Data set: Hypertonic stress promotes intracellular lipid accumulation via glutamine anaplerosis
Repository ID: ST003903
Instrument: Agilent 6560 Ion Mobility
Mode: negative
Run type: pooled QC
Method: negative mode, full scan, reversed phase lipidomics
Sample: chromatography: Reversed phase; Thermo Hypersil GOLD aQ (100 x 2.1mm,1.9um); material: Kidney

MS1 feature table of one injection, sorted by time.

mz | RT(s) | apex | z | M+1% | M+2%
841.522 | 723 | 2.3e4 | - | - | -
508.477 | 723 | 1.5e4 | - | - | -
721.634 | 723 | 8.8e3 | - | - | -
849.559 | 724 | 9.9e3 | - | - | -
937.545 | 724 | 9.7e3 | - | - | -
1529.081 | 724 | 9.1e3 | - | - | -
1537.060 | 724 | 8.1e3 | 1 | 101 | -
1549.085 | 725 | 1.0e4 | 1 | 63 | -
1546.100 | 726 | 9.2e3 | 1 | 78 | 97
567.022 | 726 | 8.0e3 | - | - | -
1496.087 | 727 | 2.4e4 | 1 | 86 | 51
534.489 | 727 | 1.9e4 | 1 | 48 | -
1611.106 | 727 | 1.8e4 | 1 | 94 | 60
835.564 | 727 | 1.7e4 | - | - | -
1572.117 | 727 | 1.4e4 | 1 | 79 | 58
1277.054 | 727 | 1.0e4 | - | - | -
1570.105 | 727 | 7.9e3 | 1 | 101 | -
1530.080 | 728 | 2.1e4 | 1 | 82 | 49
1504.072 | 728 | 1.6e4 | 1 | 78 | -
1627.102 | 728 | 8.7e3 | 1 | 92 | -
1651.103 | 728 | 8.1e3 | - | - | -
1481.089 | 729 | 2.2e4 | - | - | -
1541.099 | 729 | 1.5e4 | 1 | 79 | -
1488.065 | 730 | 1.2e4 | 1 | 144 | -
1502.066 | 730 | 9.5e3 | 1 | 88 | -
637.576 | 731 | 1.7e4 | - | - | -
677.608 | 731 | 1.5e4 | - | - | -
848.572 | 731 | 1.2e4 | - | - | -
670.482 | 731 | 1.2e4 | - | - | -
902.591 | 731 | 1.2e4 | 1 | 61 | -
417.011 | 731 | 9.1e3 | - | - | -
667.032 | 731 | 8.0e3 | - | - | -
585.027 | 731 | 8.0e3 | - | - | -
495.442 | 731 | 7.7e3 | - | - | -
1601.086 | 732 | 2.3e4 | 1 | 92 | -
593.409 | 732 | 1.3e4 | 1 | 48 | -
727.040 | 732 | 8.9e3 | - | - | -
806.589 | 732 | 8.3e3 | - | - | -
663.593 | 732 | 8.2e3 | - | - | -
299.004 | 732 | 7.9e3 | - | - | -
